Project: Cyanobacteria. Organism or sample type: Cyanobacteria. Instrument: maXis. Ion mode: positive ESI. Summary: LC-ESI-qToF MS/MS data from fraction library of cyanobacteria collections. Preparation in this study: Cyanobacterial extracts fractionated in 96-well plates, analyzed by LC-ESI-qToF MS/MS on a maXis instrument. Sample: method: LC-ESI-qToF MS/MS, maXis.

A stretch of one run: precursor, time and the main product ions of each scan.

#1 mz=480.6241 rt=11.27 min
strong (>30%): 441.402 442.403
medium (5-30%): 106.975 133.846 227.006 252.939 352.881 386.343 448.188 464.414

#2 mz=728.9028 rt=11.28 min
strong (>30%): 685.600 686.605
medium (5-30%): 158.998 227.003 311.968 320.943 459.072 499.042 669.610 687.602

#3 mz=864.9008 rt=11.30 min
strong (>30%): 227.004 229.182 252.938 295.198 297.256 320.950 363.277 388.948 433.025 499.005

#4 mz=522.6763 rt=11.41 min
strong (>30%): 177.150 184.927 235.181 272.053 318.240 320.943 330.919 459.045 519.969 520.704

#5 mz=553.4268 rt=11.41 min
strong (>30%): 497.398 498.403
medium (5-30%): 129.830 317.902 441.319 442.318 455.442 499.396 550.755 551.766

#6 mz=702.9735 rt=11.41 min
strong (>30%): 159.001 227.004 431.014
medium (5-30%): 228.006 295.013 363.010 499.020 567.025 569.522 670.134

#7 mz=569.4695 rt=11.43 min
strong (>30%): 133.133 159.000 227.006 295.006 363.013 364.015 431.015
medium (5-30%): 300.056 380.345 567.033

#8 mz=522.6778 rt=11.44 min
strong (>30%): 169.047 184.933 285.099 320.939 330.937 385.330 387.032 388.819 520.704 520.948

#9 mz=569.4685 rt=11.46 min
strong (>30%): 159.001 227.004 363.012 431.015
medium (5-30%): 90.997 295.009 415.388 533.460 567.498 567.753

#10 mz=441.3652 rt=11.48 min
strong (>30%): 159.005 227.001 315.227 349.899 351.025 362.969 397.173 438.531 438.844 439.257

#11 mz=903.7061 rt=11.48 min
strong (>30%): 227.005 635.029
medium (5-30%): 363.010 431.017 703.033 771.035 825.737 853.734 885.775 886.770

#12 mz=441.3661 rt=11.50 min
strong (>30%): 438.712 439.716
medium (5-30%): 200.165 227.064 260.849 315.303 341.150 345.854 406.408 408.441

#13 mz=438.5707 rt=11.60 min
strong (>30%): 166.949 185.973 243.275 245.275 265.831 274.700 284.943 299.222 323.016 371.353

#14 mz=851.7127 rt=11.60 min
strong (>30%): 227.058 363.112 379.371 431.118 447.469 448.470 461.561 719.986 782.963 833.969

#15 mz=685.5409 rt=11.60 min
strong (>30%): 125.864 147.186 149.097 263.256 363.105 431.127 511.041 611.210 647.638 667.794

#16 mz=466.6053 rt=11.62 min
strong (>30%): 124.163 184.972 216.904 249.229 282.954 320.719 419.173 425.687 431.114 464.737

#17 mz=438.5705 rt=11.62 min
strong (>30%): 208.214 230.136 239.061 241.963 273.856 301.327 319.746

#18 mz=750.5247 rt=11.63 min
strong (>30%): 227.060 709.718 710.721 711.718
medium (5-30%): 66.920 431.118 597.108 693.696 712.737 748.203

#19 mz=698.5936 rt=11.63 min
strong (>30%): 227.060 431.121
medium (5-30%): 275.258 320.263 363.101 499.137 559.118 567.161 635.171 697.009

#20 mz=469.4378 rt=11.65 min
strong (>30%): 466.758 467.760
medium (5-30%): 114.927 201.767 235.886 279.252 327.316 337.088 465.990 466.527

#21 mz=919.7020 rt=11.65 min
strong (>30%): 227.059 465.451 503.484 504.492 815.937 832.956 833.958 875.999 877.010 901.982

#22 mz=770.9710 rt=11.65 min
strong (>30%): 227.061 431.117 499.140
medium (5-30%): 159.040 317.281 363.104 364.103 500.146 567.166 635.183

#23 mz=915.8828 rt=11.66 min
strong (>30%): 227.061 494.800 832.954 833.957 875.994 901.986 902.982
medium (5-30%): 477.489 503.485 859.958

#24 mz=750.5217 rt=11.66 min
strong (>30%): 709.725 710.728 711.721
medium (5-30%): 227.061 653.628 693.690 696.684 712.727 713.727 747.202

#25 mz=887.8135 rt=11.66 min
strong (>30%): 441.509
medium (5-30%): 227.062 288.145 315.300 363.104 442.513 443.521 466.773 510.478 703.205

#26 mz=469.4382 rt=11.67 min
strong (>30%): 466.758 467.762
medium (5-30%): 235.204 342.317 363.088 367.188 466.502 466.542 467.519 467.844

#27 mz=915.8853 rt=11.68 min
strong (>30%): 227.063 494.810 503.485 677.618 832.949 833.968 875.988 876.989 901.981 902.993

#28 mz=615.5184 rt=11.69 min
strong (>30%): 359.355 360.360 613.700
medium (5-30%): 159.037 180.187 252.995 485.526 499.131 547.628 571.664

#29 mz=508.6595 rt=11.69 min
strong (>30%): 164.806 184.978 191.183 305.293 312.959 441.508 469.547 506.066 506.178 506.814

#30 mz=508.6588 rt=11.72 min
strong (>30%): 159.040 264.735 307.028 411.974 435.191 441.505 442.510 483.847 492.790 505.565
